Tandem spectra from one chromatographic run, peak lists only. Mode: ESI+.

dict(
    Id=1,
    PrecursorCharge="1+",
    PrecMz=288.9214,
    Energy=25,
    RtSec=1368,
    mass=np.array([90.9769, 220.9340]),
    RelativeIntensity=np.array([100, 59])
)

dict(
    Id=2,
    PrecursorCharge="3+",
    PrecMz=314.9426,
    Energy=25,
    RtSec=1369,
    mass=np.array([164.9203, 184.8876, 203.1271, 232.8896, 246.8590, 250.9004, 259.1902, 264.8693, 268.9107, 273.9163, 280.2344, 286.9220, 291.9282, 298.2457]),
    RelativeIntensity=np.array([9, 16, 32, 12, 16, 78, 16, 15, 100, 13, 11, 10, 13, 13])
)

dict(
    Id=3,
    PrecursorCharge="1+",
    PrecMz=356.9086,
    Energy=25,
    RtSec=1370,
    mass=np.array([90.9769, 220.9339, 288.9212, 328.8614]),
    RelativeIntensity=np.array([57, 100, 45, 6])
)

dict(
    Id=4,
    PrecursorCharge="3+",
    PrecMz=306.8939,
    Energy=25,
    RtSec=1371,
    mass=np.array([90.9769, 158.9631, 214.1184, 216.8990, 238.9072, 260.8850, 289.1783]),
    RelativeIntensity=np.array([100, 9, 4, 7, 20, 9, 10])
)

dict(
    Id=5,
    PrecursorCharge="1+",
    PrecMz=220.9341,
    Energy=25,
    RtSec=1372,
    mass=np.array([90.9769]),
    RelativeIntensity=np.array([100])
)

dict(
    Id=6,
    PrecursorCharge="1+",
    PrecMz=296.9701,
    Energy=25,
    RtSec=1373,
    mass=np.array([80.9482, 90.9770, 95.0857, 204.9332, 214.9169, 232.9275, 250.9381, 255.9433, 256.2630, 261.2209, 273.9539, 274.9746, 279.2310]),
    RelativeIntensity=np.array([5, 7, 5, 5, 18, 100, 60, 17, 8, 6, 7, 7, 23])
)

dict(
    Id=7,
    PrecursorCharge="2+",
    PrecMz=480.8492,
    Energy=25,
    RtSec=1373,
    mass=np.array([80.9481, 90.9768, 123.0801, 194.9351, 214.6236, 220.9347, 262.9236, 282.9046, 300.9143, 323.9305, 350.8905, 362.8784, 412.8633, 430.8772]),
    RelativeIntensity=np.array([6, 50, 5, 8, 8, 26, 20, 100, 27, 10, 58, 7, 27, 8])
)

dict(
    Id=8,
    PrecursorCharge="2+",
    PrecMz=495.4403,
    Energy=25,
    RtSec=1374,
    mass=np.array([81.0702, 83.0860, 85.1016, 90.9771, 95.0858, 109.1014, 183.1741, 282.9062, 318.7900, 336.8013, 383.1382, 436.8901, 439.2025, 495.4405]),
    RelativeIntensity=np.array([8, 6, 8, 11, 15, 11, 10, 6, 12, 22, 13, 8, 32, 100])
)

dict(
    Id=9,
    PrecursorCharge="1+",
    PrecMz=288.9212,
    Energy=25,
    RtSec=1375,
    mass=np.array([90.9769, 220.9339]),
    RelativeIntensity=np.array([100, 60])
)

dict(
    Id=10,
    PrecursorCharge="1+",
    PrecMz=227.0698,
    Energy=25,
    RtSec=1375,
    mass=np.array([84.9600, 90.9769, 102.9704, 125.0959, 125.9862, 143.9965, 145.0166, 158.9635, 162.0066, 163.0274, 167.0123, 186.0433, 191.1053]),
    RelativeIntensity=np.array([78, 100, 12, 6, 36, 58, 6, 16, 7, 19, 12, 8, 5])
)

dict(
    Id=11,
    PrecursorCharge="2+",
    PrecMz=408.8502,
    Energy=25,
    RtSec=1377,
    mass=np.array([80.9482, 90.9769, 107.9669, 158.9640, 164.9210, 220.9341, 232.9094, 272.9431, 278.8940, 282.9046, 300.9149, 340.8642, 350.8934, 368.8238]),
    RelativeIntensity=np.array([100, 41, 15, 11, 13, 14, 8, 11, 16, 28, 9, 45, 27, 10])
)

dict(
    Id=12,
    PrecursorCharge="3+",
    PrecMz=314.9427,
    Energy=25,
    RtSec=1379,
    mass=np.array([90.9771, 184.8883, 203.1273, 224.9207, 232.8909, 246.8583, 250.9003, 259.1898, 264.8698, 268.9109, 273.9160, 280.2349, 291.9251, 298.2434]),
    RelativeIntensity=np.array([12, 8, 29, 7, 10, 14, 72, 15, 12, 100, 12, 14, 12, 13])
)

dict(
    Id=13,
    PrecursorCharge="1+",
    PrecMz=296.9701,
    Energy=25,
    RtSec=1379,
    mass=np.array([80.9482, 90.9768, 95.0859, 204.9332, 214.9170, 232.9276, 243.2102, 250.9381, 255.9433, 256.2626, 261.2205, 273.9541, 274.9744, 279.2311]),
    RelativeIntensity=np.array([6, 8, 6, 5, 19, 100, 4, 58, 19, 10, 5, 8, 5, 27])
)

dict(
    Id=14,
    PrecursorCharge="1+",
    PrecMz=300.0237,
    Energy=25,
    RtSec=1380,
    mass=np.array([89.0597, 90.9766, 133.0850, 164.9199, 216.9503, 234.9605, 239.9658, 257.9749, 265.1790, 265.2152, 277.0075, 282.2796, 283.1808, 283.2267]),
    RelativeIntensity=np.array([10, 7, 11, 19, 100, 99, 11, 10, 15, 13, 10, 6, 8, 8])
)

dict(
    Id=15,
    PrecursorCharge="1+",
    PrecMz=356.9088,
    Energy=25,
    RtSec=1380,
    mass=np.array([90.9769, 220.9340, 288.9210, 328.8621]),
    RelativeIntensity=np.array([58, 100, 42, 5])
)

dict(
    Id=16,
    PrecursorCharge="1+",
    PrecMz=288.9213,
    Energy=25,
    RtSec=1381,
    mass=np.array([90.9769, 220.9340]),
    RelativeIntensity=np.array([100, 58])
)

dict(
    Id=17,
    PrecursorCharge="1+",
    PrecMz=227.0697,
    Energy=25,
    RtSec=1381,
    mass=np.array([84.9601, 90.9769, 102.9704, 125.0959, 125.9861, 143.9966, 158.9637, 162.0070, 163.0274, 167.0125, 186.0430]),
    RelativeIntensity=np.array([53, 100, 9, 4, 25, 41, 18, 5, 13, 8, 6])
)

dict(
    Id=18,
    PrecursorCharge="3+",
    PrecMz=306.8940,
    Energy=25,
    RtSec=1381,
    mass=np.array([90.9769, 158.9637, 216.9001, 238.9067, 260.8878, 289.1789]),
    RelativeIntensity=np.array([100, 8, 8, 20, 10, 9])
)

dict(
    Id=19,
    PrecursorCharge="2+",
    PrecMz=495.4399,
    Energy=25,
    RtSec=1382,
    mass=np.array([81.0702, 83.0857, 85.1017, 90.9770, 95.0859, 97.1011, 109.1011, 183.1740, 318.7905, 336.8020, 383.1406, 436.8918, 439.2033, 495.4393]),
    RelativeIntensity=np.array([9, 7, 6, 14, 14, 6, 11, 9, 15, 25, 15, 9, 39, 100])
)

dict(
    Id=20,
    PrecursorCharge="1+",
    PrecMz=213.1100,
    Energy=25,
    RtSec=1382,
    mass=np.array([82.9453, 88.0760, 153.0902, 177.0907, 177.1271, 195.1003, 195.1372, 196.0866, 197.0943, 213.1127]),
    RelativeIntensity=np.array([2, 9, 2, 4, 2, 2, 3, 12, 38, 100])
)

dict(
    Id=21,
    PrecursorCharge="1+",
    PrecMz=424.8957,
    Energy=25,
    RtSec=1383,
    mass=np.array([90.9769, 220.9338, 288.9214, 328.8627, 356.8489, 374.8592, 378.8398]),
    RelativeIntensity=np.array([56, 100, 67, 5, 15, 10, 5])
)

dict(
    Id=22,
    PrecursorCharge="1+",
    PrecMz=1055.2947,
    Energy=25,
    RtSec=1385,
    mass=np.array([90.9767, 167.0548, 215.0089, 225.0429, 239.0951, 240.0943, 281.0532, 299.0617, 300.0610, 355.0690, 356.0700, 359.0288, 360.0284, 429.0859]),
    RelativeIntensity=np.array([54, 41, 31, 24, 73, 18, 20, 100, 40, 98, 42, 48, 34, 25])
)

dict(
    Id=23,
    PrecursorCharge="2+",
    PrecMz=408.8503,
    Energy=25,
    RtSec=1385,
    mass=np.array([80.9482, 90.9769, 107.9667, 158.9637, 164.9198, 220.9340, 272.9429, 278.8928, 282.9042, 300.9185, 340.8639, 350.8924, 358.8796, 362.8653]),
    RelativeIntensity=np.array([100, 43, 12, 7, 9, 13, 10, 10, 26, 7, 36, 27, 7, 5])
)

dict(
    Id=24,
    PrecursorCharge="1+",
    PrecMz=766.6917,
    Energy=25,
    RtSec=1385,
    mass=np.array([81.0705, 90.9770, 95.0858, 184.0731, 265.2521, 288.9225, 346.3389, 350.8928, 467.4098, 480.8508, 493.4192, 521.4557, 549.4840, 577.5198]),
    RelativeIntensity=np.array([18, 39, 17, 51, 18, 29, 17, 27, 100, 18, 25, 41, 47, 42])
)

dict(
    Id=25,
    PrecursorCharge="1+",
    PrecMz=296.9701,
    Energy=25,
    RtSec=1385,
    mass=np.array([80.9482, 90.9769, 95.0858, 204.9326, 214.9171, 232.9275, 250.9381, 255.9433, 256.2627, 261.2202, 273.9539, 274.9746, 279.2310, 292.9842]),
    RelativeIntensity=np.array([8, 9, 6, 5, 17, 100, 60, 17, 7, 6, 6, 7, 28, 5])
)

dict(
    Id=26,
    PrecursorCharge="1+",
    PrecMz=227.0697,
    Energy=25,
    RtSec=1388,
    mass=np.array([84.9601, 90.9769, 102.9703, 125.9862, 143.9965, 158.9638, 163.0273, 167.0124, 186.0430]),
    RelativeIntensity=np.array([45, 100, 8, 21, 34, 17, 10, 6, 6])
)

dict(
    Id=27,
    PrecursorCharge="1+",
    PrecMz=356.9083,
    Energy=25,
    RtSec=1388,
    mass=np.array([90.9769, 220.9339, 288.9211, 328.8607]),
    RelativeIntensity=np.array([56, 100, 46, 5])
)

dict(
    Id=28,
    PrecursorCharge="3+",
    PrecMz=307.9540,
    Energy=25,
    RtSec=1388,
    mass=np.array([90.9770, 220.9057, 226.8927, 242.9069, 243.9216, 244.9023, 258.8942, 266.9266, 284.9371, 285.0101, 290.1787, 290.2128, 290.2447, 307.9521]),
    RelativeIntensity=np.array([100, 26, 15, 21, 14, 15, 15, 41, 41, 15, 11, 14, 10, 12])
)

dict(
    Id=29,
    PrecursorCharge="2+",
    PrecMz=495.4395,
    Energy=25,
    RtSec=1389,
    mass=np.array([81.0701, 85.1015, 90.9768, 95.0857, 109.1010, 183.1737, 318.7905, 319.7990, 336.8020, 383.1394, 395.8514, 436.8893, 439.2021, 495.4393]),
    RelativeIntensity=np.array([7, 8, 12, 16, 14, 9, 12, 7, 25, 10, 6, 7, 35, 100])
)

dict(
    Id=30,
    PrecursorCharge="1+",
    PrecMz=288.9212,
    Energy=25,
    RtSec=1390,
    mass=np.array([90.9769, 220.9339]),
    RelativeIntensity=np.array([100, 60])
)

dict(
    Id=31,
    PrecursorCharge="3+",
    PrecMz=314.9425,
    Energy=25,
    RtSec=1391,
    mass=np.array([90.9767, 139.1113, 164.9201, 203.1272, 224.9214, 232.8893, 246.8575, 250.9004, 259.1899, 264.8688, 268.9109, 273.9160, 291.9254, 298.2453]),
    RelativeIntensity=np.array([9, 9, 8, 33, 10, 13, 12, 76, 19, 9, 100, 12, 15, 11])
)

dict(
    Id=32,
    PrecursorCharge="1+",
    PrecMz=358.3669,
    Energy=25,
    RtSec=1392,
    mass=np.array([80.9482, 82.9451, 90.9769, 161.0187, 168.9632, 170.9579, 220.9342, 221.9365, 289.9254, 298.8770, 298.9141, 316.8890, 330.8943, 358.3673]),
    RelativeIntensity=np.array([3, 2, 12, 2, 2, 2, 5, 3, 2, 11, 2, 3, 2, 100])
)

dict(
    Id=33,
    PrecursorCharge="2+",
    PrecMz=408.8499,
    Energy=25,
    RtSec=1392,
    mass=np.array([80.9482, 90.9769, 107.9669, 158.9638, 164.9199, 195.1224, 204.9562, 220.9334, 232.9091, 278.8926, 282.9044, 300.9156, 340.8637, 350.8916]),
    RelativeIntensity=np.array([100, 38, 9, 9, 7, 6, 6, 12, 6, 13, 24, 7, 40, 21])
)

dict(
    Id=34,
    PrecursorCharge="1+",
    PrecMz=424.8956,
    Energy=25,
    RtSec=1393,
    mass=np.array([90.9769, 95.0855, 220.9340, 288.9210, 328.8632, 356.8484, 374.8578]),
    RelativeIntensity=np.array([62, 4, 100, 74, 6, 16, 9])
)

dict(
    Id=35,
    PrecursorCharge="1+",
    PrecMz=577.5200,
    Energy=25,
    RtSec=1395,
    mass=np.array([81.0702, 83.0859, 85.1016, 90.9765, 95.0857, 97.1014, 109.1011, 121.1011, 123.1164, 135.1164, 239.0925, 239.2353, 265.2510, 577.5143]),
    RelativeIntensity=np.array([9, 12, 8, 7, 18, 8, 12, 5, 5, 5, 4, 6, 7, 100])
)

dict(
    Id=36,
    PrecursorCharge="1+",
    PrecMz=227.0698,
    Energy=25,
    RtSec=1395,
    mass=np.array([84.9600, 90.9769, 102.9705, 125.9861, 143.9965, 158.9636, 162.0070, 163.0272, 167.0125, 186.0431]),
    RelativeIntensity=np.array([47, 100, 7, 22, 36, 17, 5, 11, 7, 5])
)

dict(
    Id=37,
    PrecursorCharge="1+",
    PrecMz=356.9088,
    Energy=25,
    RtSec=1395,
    mass=np.array([90.9769, 220.9339, 288.9210, 328.8619]),
    RelativeIntensity=np.array([58, 100, 43, 5])
)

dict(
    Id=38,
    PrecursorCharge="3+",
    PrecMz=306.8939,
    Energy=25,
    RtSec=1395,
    mass=np.array([90.9769, 158.9635, 216.8987, 238.9068, 260.8872, 289.1787]),
    RelativeIntensity=np.array([100, 8, 9, 19, 8, 7])
)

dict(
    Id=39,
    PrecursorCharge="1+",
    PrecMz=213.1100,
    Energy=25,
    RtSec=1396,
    mass=np.array([82.9452, 88.0760, 177.0910, 195.1007, 195.1375, 196.0865, 197.0944, 213.1127]),
    RelativeIntensity=np.array([2, 8, 4, 2, 3, 12, 42, 100])
)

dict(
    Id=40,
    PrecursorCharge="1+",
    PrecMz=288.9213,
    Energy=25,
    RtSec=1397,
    mass=np.array([90.9769, 220.9339]),
    RelativeIntensity=np.array([100, 59])
)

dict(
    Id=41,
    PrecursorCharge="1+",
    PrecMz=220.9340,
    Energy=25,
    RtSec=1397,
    mass=np.array([90.9769]),
    RelativeIntensity=np.array([100])
)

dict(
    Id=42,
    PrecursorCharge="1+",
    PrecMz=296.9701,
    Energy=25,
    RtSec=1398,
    mass=np.array([80.9483, 90.9769, 95.0856, 204.9324, 214.9171, 232.9276, 243.2112, 250.9381, 255.9436, 256.2627, 261.2218, 273.9532, 274.9749, 279.2312]),
    RelativeIntensity=np.array([9, 8, 5, 5, 20, 100, 5, 60, 15, 9, 5, 7, 4, 28])
)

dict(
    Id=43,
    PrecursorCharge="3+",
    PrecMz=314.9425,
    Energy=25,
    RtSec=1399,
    mass=np.array([90.9771, 139.1113, 164.9200, 203.1273, 232.8899, 246.8597, 246.9449, 250.9003, 259.1892, 268.9107, 273.9180, 280.2346, 291.9255, 298.2454]),
    RelativeIntensity=np.array([12, 9, 8, 35, 12, 9, 8, 76, 20, 100, 13, 14, 12, 11])
)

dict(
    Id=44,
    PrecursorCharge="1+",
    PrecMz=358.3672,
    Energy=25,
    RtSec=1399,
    mass=np.array([80.9479, 90.9769, 116.0526, 152.9474, 161.0177, 168.9636, 170.9584, 220.9339, 221.9372, 248.8993, 277.2162, 298.8768, 339.9031, 358.3674]),
    RelativeIntensity=np.array([4, 14, 2, 2, 2, 2, 2, 7, 3, 2, 1, 10, 2, 100])
)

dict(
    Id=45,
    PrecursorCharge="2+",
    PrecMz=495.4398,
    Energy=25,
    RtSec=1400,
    mass=np.array([81.0703, 85.1014, 90.9771, 95.0859, 109.1010, 183.1740, 318.7935, 319.7998, 336.8021, 383.1389, 395.8522, 436.8907, 439.2014, 495.4399]),
    RelativeIntensity=np.array([10, 12, 15, 15, 10, 10, 17, 8, 29, 14, 8, 7, 39, 100])
)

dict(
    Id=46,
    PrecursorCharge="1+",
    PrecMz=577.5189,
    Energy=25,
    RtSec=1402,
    mass=np.array([81.0702, 83.0859, 85.1016, 90.9766, 95.0858, 97.1012, 109.1012, 111.1164, 121.1008, 123.1163, 135.1162, 239.2363, 265.2508, 577.5148]),
    RelativeIntensity=np.array([12, 16, 9, 9, 23, 10, 14, 5, 6, 6, 6, 5, 9, 100])
)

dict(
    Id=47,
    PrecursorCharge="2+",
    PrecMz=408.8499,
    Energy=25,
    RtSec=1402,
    mass=np.array([80.9482, 90.9770, 107.9672, 158.9637, 164.9206, 195.1226, 220.9341, 226.9505, 272.9430, 278.8936, 282.9045, 300.9158, 340.8639, 350.8924]),
    RelativeIntensity=np.array([100, 34, 14, 7, 8, 7, 13, 6, 8, 13, 27, 9, 36, 25])
)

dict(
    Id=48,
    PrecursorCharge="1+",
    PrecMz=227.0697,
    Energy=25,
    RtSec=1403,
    mass=np.array([84.9600, 90.9769, 102.9704, 125.9861, 143.9965, 158.9637, 162.0070, 163.0274, 167.0125, 186.0430]),
    RelativeIntensity=np.array([47, 100, 9, 21, 36, 16, 5, 10, 8, 5])
)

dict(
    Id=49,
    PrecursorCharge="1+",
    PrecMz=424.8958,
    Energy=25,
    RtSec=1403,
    mass=np.array([90.9769, 96.9219, 220.9340, 288.9210, 328.8632, 356.8480, 374.8590, 378.8380]),
    RelativeIntensity=np.array([58, 5, 100, 80, 5, 12, 7, 4])
)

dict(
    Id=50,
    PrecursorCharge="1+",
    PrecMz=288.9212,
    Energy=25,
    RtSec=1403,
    mass=np.array([90.9769, 220.9339]),
    RelativeIntensity=np.array([100, 59])
)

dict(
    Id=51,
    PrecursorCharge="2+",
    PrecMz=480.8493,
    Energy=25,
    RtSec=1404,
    mass=np.array([80.9481, 90.9769, 95.0860, 220.9336, 232.9276, 262.9210, 282.9043, 300.9153, 323.9308, 342.9637, 350.8914, 362.8877, 412.8628, 430.8728]),
    RelativeIntensity=np.array([9, 54, 5, 22, 5, 23, 100, 29, 7, 5, 53, 6, 28, 5])
)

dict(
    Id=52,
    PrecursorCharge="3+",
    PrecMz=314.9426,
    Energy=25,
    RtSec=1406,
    mass=np.array([90.9770, 139.1113, 203.1274, 206.9109, 224.9211, 232.8898, 246.9448, 250.9004, 259.1898, 268.9108, 273.9163, 280.2328, 291.9261, 298.2442]),
    RelativeIntensity=np.array([9, 8, 34, 7, 11, 15, 8, 74, 17, 100, 13, 11, 11, 10])
)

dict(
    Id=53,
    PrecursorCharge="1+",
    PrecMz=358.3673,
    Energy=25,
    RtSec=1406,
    mass=np.array([80.9481, 90.9768, 161.0177, 170.9585, 216.7923, 220.9342, 221.9368, 248.9010, 289.9250, 290.0052, 298.8771, 298.9148, 316.8863, 358.3675]),
    RelativeIntensity=np.array([5, 15, 3, 2, 2, 9, 3, 2, 2, 2, 10, 2, 2, 100])
)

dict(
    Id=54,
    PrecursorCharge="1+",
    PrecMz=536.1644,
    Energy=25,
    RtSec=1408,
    mass=np.array([80.9482, 90.9769, 149.0446, 167.0553, 239.0945, 281.0521, 299.0609, 330.8434, 344.9755, 359.0266, 415.0340, 467.8193, 489.8066, 503.1064]),
    RelativeIntensity=np.array([9, 34, 8, 18, 8, 11, 100, 22, 8, 10, 24, 13, 6, 10])
)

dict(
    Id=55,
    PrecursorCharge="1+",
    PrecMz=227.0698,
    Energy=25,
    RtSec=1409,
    mass=np.array([84.9600, 90.9769, 102.9703, 125.9861, 143.9964, 158.9637, 162.0067, 163.0273, 167.0125, 186.0428]),
    RelativeIntensity=np.array([52, 100, 9, 26, 39, 17, 5, 12, 8, 5])
)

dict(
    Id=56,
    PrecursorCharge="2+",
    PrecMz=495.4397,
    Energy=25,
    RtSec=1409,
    mass=np.array([81.0701, 85.1015, 90.9770, 95.0860, 109.1011, 183.1737, 318.7913, 319.8005, 336.8010, 383.1383, 395.8518, 436.8910, 439.2029, 495.4396]),
    RelativeIntensity=np.array([6, 11, 8, 13, 14, 9, 14, 7, 19, 11, 8, 7, 30, 100])
)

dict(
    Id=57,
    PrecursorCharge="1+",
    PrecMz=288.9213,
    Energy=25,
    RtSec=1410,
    mass=np.array([90.9769, 220.9339]),
    RelativeIntensity=np.array([100, 58])
)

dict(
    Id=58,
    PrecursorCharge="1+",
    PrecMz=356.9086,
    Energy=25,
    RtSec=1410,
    mass=np.array([90.9769, 220.9339, 288.9211, 328.8618]),
    RelativeIntensity=np.array([60, 100, 48, 5])
)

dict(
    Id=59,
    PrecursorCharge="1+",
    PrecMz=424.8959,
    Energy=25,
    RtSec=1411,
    mass=np.array([90.9769, 96.9220, 102.1278, 220.9340, 288.9212, 328.8633, 356.8497, 374.8595]),
    RelativeIntensity=np.array([61, 5, 5, 100, 77, 6, 11, 5])
)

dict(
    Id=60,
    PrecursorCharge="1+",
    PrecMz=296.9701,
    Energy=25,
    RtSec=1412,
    mass=np.array([80.9482, 90.9769, 95.0857, 204.9330, 214.9170, 232.9275, 243.2099, 250.9381, 255.9432, 256.2629, 261.2198, 273.9540, 274.9736, 279.2308]),
    RelativeIntensity=np.array([8, 7, 5, 5, 22, 100, 5, 60, 15, 10, 6, 7, 5, 29])
)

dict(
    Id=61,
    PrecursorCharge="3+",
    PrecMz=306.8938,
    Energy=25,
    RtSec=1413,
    mass=np.array([90.9769, 158.9641, 216.8987, 238.9069, 260.8865, 289.1773]),
    RelativeIntensity=np.array([100, 8, 7, 21, 6, 8])
)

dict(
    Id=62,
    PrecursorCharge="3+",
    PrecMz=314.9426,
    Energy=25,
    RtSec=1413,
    mass=np.array([90.9767, 184.8884, 203.1273, 224.9209, 232.8889, 246.8592, 250.9002, 259.1898, 264.8695, 268.9109, 273.9155, 280.2339, 291.9261, 298.2444]),
    RelativeIntensity=np.array([11, 13, 38, 10, 13, 15, 73, 19, 15, 100, 12, 11, 14, 13])
)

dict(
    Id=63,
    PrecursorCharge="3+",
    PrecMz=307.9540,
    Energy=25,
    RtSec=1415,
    mass=np.array([90.9769, 202.8955, 220.9049, 226.8926, 242.9069, 243.9209, 244.9026, 258.8945, 266.9273, 284.9368, 290.1802, 290.2141, 290.2485, 325.8733]),
    RelativeIntensity=np.array([100, 18, 34, 24, 15, 28, 16, 15, 37, 41, 18, 14, 14, 12])
)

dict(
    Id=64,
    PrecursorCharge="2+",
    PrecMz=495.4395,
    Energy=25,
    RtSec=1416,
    mass=np.array([81.0702, 83.0858, 85.1015, 90.9770, 95.0859, 109.1012, 183.1741, 318.7905, 336.8017, 383.1390, 395.8522, 436.8918, 439.2017, 495.4407]),
    RelativeIntensity=np.array([10, 8, 10, 16, 17, 11, 13, 16, 23, 17, 9, 9, 30, 100])
)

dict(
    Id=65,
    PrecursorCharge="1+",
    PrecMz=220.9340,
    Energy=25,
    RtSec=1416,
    mass=np.array([90.9769]),
    RelativeIntensity=np.array([100])
)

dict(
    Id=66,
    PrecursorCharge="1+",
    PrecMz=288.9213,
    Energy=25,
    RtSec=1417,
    mass=np.array([90.9769, 220.9340]),
    RelativeIntensity=np.array([100, 57])
)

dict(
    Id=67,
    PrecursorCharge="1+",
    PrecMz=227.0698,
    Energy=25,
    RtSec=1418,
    mass=np.array([84.9600, 90.9769, 102.9704, 125.9861, 143.9965, 158.9637, 162.0073, 163.0274, 167.0124, 186.0428]),
    RelativeIntensity=np.array([45, 100, 7, 22, 32, 15, 5, 11, 7, 5])
)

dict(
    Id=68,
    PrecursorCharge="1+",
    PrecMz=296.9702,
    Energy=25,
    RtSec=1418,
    mass=np.array([80.9482, 90.9769, 95.0859, 204.9337, 214.9169, 232.9276, 243.2101, 250.9381, 255.9436, 256.2628, 261.2206, 273.9542, 274.9740, 279.2310]),
    RelativeIntensity=np.array([8, 9, 7, 5, 21, 100, 6, 54, 16, 12, 7, 7, 6, 30])
)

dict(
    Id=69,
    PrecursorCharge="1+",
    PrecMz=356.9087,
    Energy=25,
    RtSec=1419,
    mass=np.array([90.9769, 158.9636, 220.9339, 288.9211, 328.8625]),
    RelativeIntensity=np.array([62, 5, 100, 47, 4])
)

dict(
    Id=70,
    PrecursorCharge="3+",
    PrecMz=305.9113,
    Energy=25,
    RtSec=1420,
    mass=np.array([90.9769, 107.9669, 220.9341, 222.8991, 240.9093, 240.9343, 264.8456, 271.1157, 283.0280, 288.1957]),
    RelativeIntensity=np.array([31, 100, 34, 10, 23, 4, 6, 5, 5, 15])
)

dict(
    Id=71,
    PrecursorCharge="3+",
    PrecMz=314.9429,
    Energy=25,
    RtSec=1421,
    mass=np.array([90.9770, 139.1115, 184.8882, 203.1274, 232.8899, 246.8583, 250.9004, 259.1891, 264.8690, 268.9106, 273.9160, 280.2353, 291.9277, 298.2443]),
    RelativeIntensity=np.array([13, 9, 18, 45, 12, 17, 70, 18, 17, 100, 13, 10, 14, 12])
)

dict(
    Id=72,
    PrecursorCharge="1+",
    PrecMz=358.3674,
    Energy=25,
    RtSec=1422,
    mass=np.array([80.9480, 90.9769, 164.9200, 168.9635, 170.9571, 216.8345, 220.9347, 221.9377, 248.8996, 290.9759, 298.8769, 298.9131, 330.8916, 358.3672]),
    RelativeIntensity=np.array([2, 8, 1, 1, 1, 1, 4, 2, 1, 1, 8, 1, 1, 100])
)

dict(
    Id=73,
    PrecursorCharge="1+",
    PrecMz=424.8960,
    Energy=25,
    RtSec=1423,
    mass=np.array([90.9769, 220.9340, 288.9212, 328.8633, 356.8477, 374.8608]),
    RelativeIntensity=np.array([58, 100, 72, 5, 11, 7])
)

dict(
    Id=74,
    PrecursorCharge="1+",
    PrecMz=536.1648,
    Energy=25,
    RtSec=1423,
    mass=np.array([80.9484, 90.9769, 149.0445, 167.0552, 262.9218, 281.0519, 299.0608, 330.8452, 344.9767, 359.0272, 415.0349, 417.8433, 467.8176, 503.1062]),
    RelativeIntensity=np.array([6, 33, 7, 29, 8, 10, 100, 14, 10, 15, 25, 7, 8, 9])
)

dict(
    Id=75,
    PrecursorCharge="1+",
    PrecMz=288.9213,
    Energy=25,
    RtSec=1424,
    mass=np.array([90.9769, 220.9340]),
    RelativeIntensity=np.array([100, 60])
)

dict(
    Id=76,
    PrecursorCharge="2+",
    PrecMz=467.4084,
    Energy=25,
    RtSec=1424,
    mass=np.array([81.0702, 83.0856, 85.1013, 90.9769, 95.0857, 109.1014, 155.1420, 183.1738, 262.9218, 318.7914, 336.8018, 349.8561, 426.7981, 467.4136]),
    RelativeIntensity=np.array([12, 8, 11, 32, 20, 18, 9, 10, 7, 7, 6, 8, 8, 100])
)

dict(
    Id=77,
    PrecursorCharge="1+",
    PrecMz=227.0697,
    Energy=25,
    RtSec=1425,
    mass=np.array([84.9600, 90.9769, 102.9704, 125.9862, 143.9965, 158.9638, 162.0071, 163.0273, 167.0125, 186.0426]),
    RelativeIntensity=np.array([47, 100, 8, 23, 35, 17, 5, 11, 9, 5])
)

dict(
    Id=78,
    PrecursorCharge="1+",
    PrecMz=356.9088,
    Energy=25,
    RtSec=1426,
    mass=np.array([90.9769, 220.9341, 288.9214]),
    RelativeIntensity=np.array([62, 100, 41])
)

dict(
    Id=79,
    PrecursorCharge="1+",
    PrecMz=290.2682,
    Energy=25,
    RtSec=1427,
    mass=np.array([90.9769, 91.9802, 92.9813, 107.9669, 161.0190, 164.9205, 220.9347, 221.9376, 222.9366, 224.9323, 242.2478, 250.9017, 268.9125, 290.2702]),
    RelativeIntensity=np.array([73, 19, 4, 4, 5, 5, 12, 28, 9, 7, 9, 5, 4, 100])
)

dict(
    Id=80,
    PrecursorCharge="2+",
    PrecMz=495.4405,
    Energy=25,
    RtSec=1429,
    mass=np.array([81.0701, 83.0857, 85.1014, 90.9767, 95.0858, 109.1012, 183.1741, 220.9323, 318.7906, 336.8018, 383.1403, 436.8912, 439.2019, 495.4405]),
    RelativeIntensity=np.array([6, 6, 8, 10, 13, 10, 13, 6, 14, 24, 12, 9, 32, 100])
)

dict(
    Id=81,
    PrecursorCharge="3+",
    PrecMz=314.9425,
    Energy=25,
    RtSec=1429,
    mass=np.array([90.9771, 139.1114, 184.8883, 203.1274, 232.8902, 246.8592, 250.9006, 259.1898, 264.8690, 268.9111, 273.9159, 280.2350, 291.9281, 298.2442]),
    RelativeIntensity=np.array([11, 10, 14, 48, 11, 14, 71, 25, 14, 100, 12, 14, 11, 13])
)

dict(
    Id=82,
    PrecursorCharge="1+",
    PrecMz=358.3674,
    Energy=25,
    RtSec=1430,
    mass=np.array([80.9482, 87.9245, 90.9770, 106.0600, 152.9464, 168.9632, 170.9574, 220.9343, 221.9368, 248.8998, 287.9051, 298.8773, 301.8092, 358.3672]),
    RelativeIntensity=np.array([2, 1, 9, 1, 1, 1, 1, 5, 3, 1, 1, 5, 1, 100])
)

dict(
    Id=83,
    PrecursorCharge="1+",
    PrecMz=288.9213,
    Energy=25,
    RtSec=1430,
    mass=np.array([90.9769, 220.9340]),
    RelativeIntensity=np.array([100, 62])
)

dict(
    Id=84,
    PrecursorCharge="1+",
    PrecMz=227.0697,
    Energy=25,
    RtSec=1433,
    mass=np.array([84.9600, 90.9769, 102.9705, 125.9860, 143.9965, 158.9637, 163.0272, 167.0124]),
    RelativeIntensity=np.array([36, 100, 6, 17, 27, 15, 9, 6])
)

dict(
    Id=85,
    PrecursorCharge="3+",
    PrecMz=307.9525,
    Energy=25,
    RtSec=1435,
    mass=np.array([90.9769, 202.8941, 220.9051, 226.8930, 240.9022, 242.9072, 243.9216, 244.9037, 258.8936, 266.9273, 273.1376, 284.9366, 285.0055, 290.2122]),
    RelativeIntensity=np.array([100, 15, 30, 22, 13, 19, 31, 19, 26, 33, 10, 43, 15, 18])
)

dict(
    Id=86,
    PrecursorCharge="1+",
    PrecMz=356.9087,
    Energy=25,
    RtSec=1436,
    mass=np.array([90.9769, 158.9639, 220.9340, 288.9210]),
    RelativeIntensity=np.array([59, 4, 100, 44])
)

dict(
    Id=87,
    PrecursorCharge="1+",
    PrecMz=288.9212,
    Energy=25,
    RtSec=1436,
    mass=np.array([90.9769, 220.9339]),
    RelativeIntensity=np.array([100, 58])
)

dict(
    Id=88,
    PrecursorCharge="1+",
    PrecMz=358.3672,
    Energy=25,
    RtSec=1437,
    mass=np.array([80.9481, 90.9768, 152.9468, 161.0178, 168.9623, 170.9576, 215.1872, 220.9346, 221.9370, 298.8767, 316.8874, 339.9027, 340.3561, 358.3674]),
    RelativeIntensity=np.array([3, 9, 1, 1, 1, 1, 2, 4, 2, 8, 1, 1, 1, 100])
)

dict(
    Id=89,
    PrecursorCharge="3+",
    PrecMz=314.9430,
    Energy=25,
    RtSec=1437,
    mass=np.array([90.9768, 184.8888, 203.1272, 224.9215, 232.8903, 246.8589, 250.9002, 259.1894, 264.8695, 268.9108, 273.9172, 280.2336, 291.9264, 298.2446]),
    RelativeIntensity=np.array([10, 12, 50, 10, 13, 14, 71, 29, 15, 100, 12, 12, 14, 12])
)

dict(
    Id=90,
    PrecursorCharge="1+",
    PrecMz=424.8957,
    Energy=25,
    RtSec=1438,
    mass=np.array([90.9769, 220.9340, 288.9212, 328.8625, 356.8470, 374.8581, 378.8389]),
    RelativeIntensity=np.array([52, 100, 71, 5, 11, 4, 4])
)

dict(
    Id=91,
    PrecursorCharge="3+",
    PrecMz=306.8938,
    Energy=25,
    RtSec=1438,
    mass=np.array([90.9769, 158.9639, 216.8997, 238.9067, 260.8848, 289.1808]),
    RelativeIntensity=np.array([100, 9, 8, 21, 8, 7])
)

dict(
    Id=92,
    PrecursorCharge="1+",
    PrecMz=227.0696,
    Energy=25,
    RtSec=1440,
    mass=np.array([84.9600, 90.9769, 102.9704, 125.9861, 143.9965, 158.9637, 163.0273, 167.0123]),
    RelativeIntensity=np.array([35, 100, 6, 18, 28, 16, 8, 5])
)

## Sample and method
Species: Homo sapiens
MS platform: ABI Sciex 6600 TripleTOF
Study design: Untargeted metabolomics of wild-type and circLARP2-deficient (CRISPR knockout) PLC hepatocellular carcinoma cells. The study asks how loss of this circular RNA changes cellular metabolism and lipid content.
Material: Cultured cells
Strain: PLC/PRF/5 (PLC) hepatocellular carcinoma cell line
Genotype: wild type
This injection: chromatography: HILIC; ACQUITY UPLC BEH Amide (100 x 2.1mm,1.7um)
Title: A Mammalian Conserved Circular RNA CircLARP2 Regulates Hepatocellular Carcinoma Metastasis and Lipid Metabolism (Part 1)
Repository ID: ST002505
